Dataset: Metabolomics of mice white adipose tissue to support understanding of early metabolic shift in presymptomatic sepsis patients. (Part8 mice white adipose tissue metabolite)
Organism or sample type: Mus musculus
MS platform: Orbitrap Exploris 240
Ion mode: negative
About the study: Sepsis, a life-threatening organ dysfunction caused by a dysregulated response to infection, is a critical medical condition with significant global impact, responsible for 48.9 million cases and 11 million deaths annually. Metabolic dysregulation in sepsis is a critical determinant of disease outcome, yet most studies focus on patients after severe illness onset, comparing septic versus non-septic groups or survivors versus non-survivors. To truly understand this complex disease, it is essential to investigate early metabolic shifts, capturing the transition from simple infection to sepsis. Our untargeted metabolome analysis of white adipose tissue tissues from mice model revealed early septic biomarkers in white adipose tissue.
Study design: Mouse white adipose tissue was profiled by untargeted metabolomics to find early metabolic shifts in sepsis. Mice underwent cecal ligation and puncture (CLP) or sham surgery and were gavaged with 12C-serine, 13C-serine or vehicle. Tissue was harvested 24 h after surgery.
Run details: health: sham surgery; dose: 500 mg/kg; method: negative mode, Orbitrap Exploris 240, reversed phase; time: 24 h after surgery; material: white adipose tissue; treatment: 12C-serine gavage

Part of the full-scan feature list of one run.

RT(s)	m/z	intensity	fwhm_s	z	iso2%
754	324.908	2.8e4	13	-	-
754	179.903	2.7e4	18	-	-
755	182.902	3.6e4	7	-	-
755	414.851	3.2e4	13	-	-
755	165.894	3.0e4	5	-	-
756	102.934	8.3e4	7	-	-
756	417.849	3.5e4	21	-	-
756	133.904	3.5e4	70	-	-
756	557.815	2.9e4	3	-	-
756	544.818	4.3e4	49	-	-
756	306.924	2.9e4	7	-	-
757	223.951	3.8e4	19	-	-
757	398.887	3.7e4	7	-	-
757	256.921	3.2e4	12	-	-
757	171.947	3.2e4	8	-	-
757	101.981	3.8e4	11	-	-
757	214.880	3.4e4	9	-	-
757	204.974	3.2e4	18	-	-
757	525.772	3.2e4	9	-	-
757	134.988	2.9e4	20	-	-
758	266.896	3.8e4	49	-	-
758	344.864	2.9e4	11	-	-
759	496.790	4.9e4	99	-	-
759	793.691	4.8e4	52	-	-
759	539.825	3.9e4	20	-	-
759	260.902	3.7e4	9	-	-
759	166.994	3.6e4	35	-	-
759	594.838	3.3e4	27	-	-
759	290.890	4.2e4	21	-	-
759	480.793	3.2e4	12	-	-
759	306.908	3.1e4	5	-	-
759	174.865	2.8e4	6	-	-
760	219.951	9.7e4	4	-	-
760	156.895	4.2e4	82	-	-
760	601.793	3.0e4	5	-	-
761	221.842	3.1e4	7	-	-
761	261.881	3.0e4	14	-	-
761	667.704	2.9e4	20	-	-
761	223.901	1.2e5	11	-	-
761	452.923	3.8e4	7	-	-
761	157.863	3.7e4	5	-	-
761	860.678	3.1e4	12	-	-
761	167.924	2.8e4	19	-	-
762	219.951	1.2e5	6	-	-
762	744.784	3.4e4	9	-	-
762	404.954	2.7e4	10	-	-
763	263.866	5.0e4	191	-	-
763	541.824	4.2e4	19	-	-
763	556.720	3.9e4	5	-	-
763	176.949	3.6e4	13	-	-
763	463.890	3.4e4	6	-	-
763	222.841	3.2e4	5	-	-
763	407.879	3.2e4	8	-	-
763	451.808	3.0e4	11	-	-
763	644.851	3.0e4	9	-	-
763	102.933	7.8e4	5	-	-
763	324.908	2.8e4	13	-	-
763	292.883	2.8e4	6	-	-
763	236.879	2.8e4	5	-	-
763	209.928	2.7e4	12	-	-
764	165.844	4.7e4	109	-	-
764	394.817	3.9e4	25	-	-
765	550.799	3.6e4	18	-	-
765	673.743	3.6e4	11	-	-
765	182.902	3.5e4	4	-	-
765	377.892	3.0e4	9	-	-
765	657.717	3.1e4	11	-	-
765	327.906	3.1e4	3	-	-
765	538.826	2.9e4	7	-	-
766	312.837	5.0e4	12	-	-
766	165.894	3.6e4	5	-	-
766	218.868	3.0e4	6	-	-
766	162.934	2.9e4	11	-	-
766	143.914	2.9e4	4	-	-
766	328.890	2.9e4	7	-	-
767	121.905	6.8e4	5	-	-
767	127.942	5.0e4	25	-	-
767	142.929	3.4e4	13	-	-
767	306.925	3.3e4	15	-	-
767	602.766	2.9e4	5	-	-
767	175.962	5.3e4	30	-	-
767	171.947	3.4e4	5	-	-
767	123.911	3.1e4	13	-	-
768	299.825	3.2e4	11	-	-
768	117.000	3.0e4	5	-	-
769	219.950	9.2e4	4	-	-
769	102.934	7.5e4	10	-	-
769	678.797	4.1e4	13	-	-
769	624.708	3.9e4	16	-	-
769	579.812	3.8e4	16	-	-
769	237.959	3.1e4	14	-	-
769	89.941	4.1e4	66	-	-
769	673.704	3.1e4	9	-	-
769	606.788	3.1e4	7	-	-
769	321.889	2.9e4	6	-	-
769	306.908	2.7e4	6	-	-
770	227.901	5.0e4	338	-	-
771	474.781	4.0e4	40	-	-
771	611.718	3.4e4	7	-	-
771	679.706	3.3e4	5	-	-
